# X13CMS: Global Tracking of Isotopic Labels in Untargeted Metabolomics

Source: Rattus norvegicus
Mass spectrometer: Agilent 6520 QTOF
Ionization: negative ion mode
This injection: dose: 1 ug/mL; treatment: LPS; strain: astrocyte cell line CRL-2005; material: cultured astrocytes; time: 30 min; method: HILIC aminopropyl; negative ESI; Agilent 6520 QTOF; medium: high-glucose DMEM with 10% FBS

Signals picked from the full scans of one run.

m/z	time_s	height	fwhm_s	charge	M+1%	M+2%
562.895	912	1.0e4	7	-	-	-
560.898	912	1.0e4	7	-	-	-
266.960	912	8.8e3	8	-	-	-
620.853	912	6.7e3	5	-	-	-
155.028	912	5.8e3	6	-	-	-
570.926	912	5.3e3	6	-	-	-
618.855	912	5.1e3	6	-	-	-
116.069	912	4.3e3	50	-	-	-
296.016	912	4.2e3	4	-	-	-
564.892	912	3.6e3	5	-	-	-
572.923	912	3.5e3	5	-	-	-
424.931	912	3.4e3	7	-	-	-
288.011	912	3.3e3	45	-	-	-
460.019	912	3.3e3	4	-	-	-
471.110	912	2.9e3	5	-	-	-
209.002	913	1.3e4	9	-	-	-
348.963	913	1.2e4	8	-	-	-
642.900	913	9.7e3	8	-	-	-
119.032	913	8.6e3	198	-	-	-
350.960	913	4.7e3	8	-	-	-
652.928	913	4.7e3	6	-	-	-
432.962	913	4.5e3	7	-	-	-
654.924	913	4.1e3	4	-	-	-
342.929	913	4.1e3	7	-	-	-
734.927	913	3.4e3	5	-	-	-
360.062	913	3.2e3	20	-	-	-
402.974	913	3.0e3	9	-	-	-
119.972	913	2.9e3	6	-	-	-
506.933	913	2.9e3	6	-	-	-
430.965	914	1.1e4	8	-	-	-
594.969	914	1.0e4	8	-	-	-
512.967	914	1.0e4	8	-	-	-
726.897	914	9.6e3	5	-	-	-
676.972	914	8.4e3	8	-	-	-
808.902	914	7.4e3	8	-	-	-
117.975	914	7.4e3	14	-	-	-
596.966	914	4.0e3	8	-	-	-
514.967	914	3.8e3	8	-	-	-
130.082	914	3.4e3	21	-	-	-
320.969	914	3.4e3	8	-	-	-
588.937	914	3.2e3	6	-	-	-
196.057	914	6.8e3	22	-	-	-
529.986	914	4.2e3	20	-	-	-
365.979	914	4.1e3	19	-	-	-
678.967	914	4.1e3	8	-	-	-
314.125	915	6.8e3	9	-	-	-
749.945	915	5.1e3	15	-	-	-
761.967	915	3.8e3	38	-	-	-
783.015	916	6.7e3	12	-	-	-
760.967	916	4.5e3	51	-	-	-
790.938	916	3.2e3	5	-	-	-
1135.920	916	2.7e3	6	-	-	-
256.234	917	6.9e3	313	-	-	-
442.064	917	3.6e3	23	-	-	-
611.993	917	3.6e3	6	-	-	-
1106.940	917	2.8e3	15	1	91	-
673.979	917	2.8e3	18	-	-	-
1025.952	917	2.5e3	6	-	-	-
926.961	918	3.4e3	5	-	-	-
606.069	918	3.2e3	26	-	-	-
278.060	918	2.5e3	11	-	-	-
872.948	919	4.1e3	32	-	-	-
1118.945	919	3.6e3	6	-	-	-
688.071	919	3.3e3	22	-	-	-
1117.965	919	3.3e3	22	-	-	-
732.980	919	3.1e3	25	-	-	-
1188.938	919	3.0e3	8	-	-	-
1217.932	919	3.0e3	8	-	-	-
1228.953	919	2.6e3	8	-	-	-
720.960	919	2.6e3	4	-	-	-
738.992	920	1.4e4	188	-	-	-
1230.968	920	3.6e3	8	-	-	-
885.979	920	3.4e3	45	-	-	-
770.073	920	3.3e3	22	-	-	-
955.946	920	2.8e3	11	-	-	-
1240.958	921	4.7e3	168	-	-	-
1270.952	921	3.0e3	36	-	-	-
1078.459	921	2.8e3	18	-	-	-
1352.947	921	2.8e3	21	-	-	-
1271.938	921	2.7e3	6	-	-	-
844.473	921	2.6e3	24	2	117	-
883.975	922	5.7e3	173	-	-	-
924.969	922	5.6e3	163	2	57	-
1088.972	922	4.9e3	151	-	-	-
1200.955	922	4.2e3	20	-	-	-
1118.955	922	3.8e3	25	-	-	-
1322.965	922	3.7e3	133	-	-	-
524.066	922	3.5e3	22	-	-	-
884.471	922	3.0e3	21	-	-	-
897.979	922	2.8e3	9	-	-	-
1446.960	922	2.8e3	34	-	-	-
1377.963	922	2.6e3	11	-	-	-
1158.957	923	5.1e3	171	1	88	-
855.488	923	4.9e3	159	-	-	-
1199.968	923	3.5e3	23	-	-	-
591.021	923	2.9e3	19	-	-	-
1416.972	923	2.9e3	70	-	-	-
1475.956	923	2.5e3	7	-	-	-
966.969	924	5.7e3	176	1	62	-
1252.971	924	4.5e3	142	-	-	-
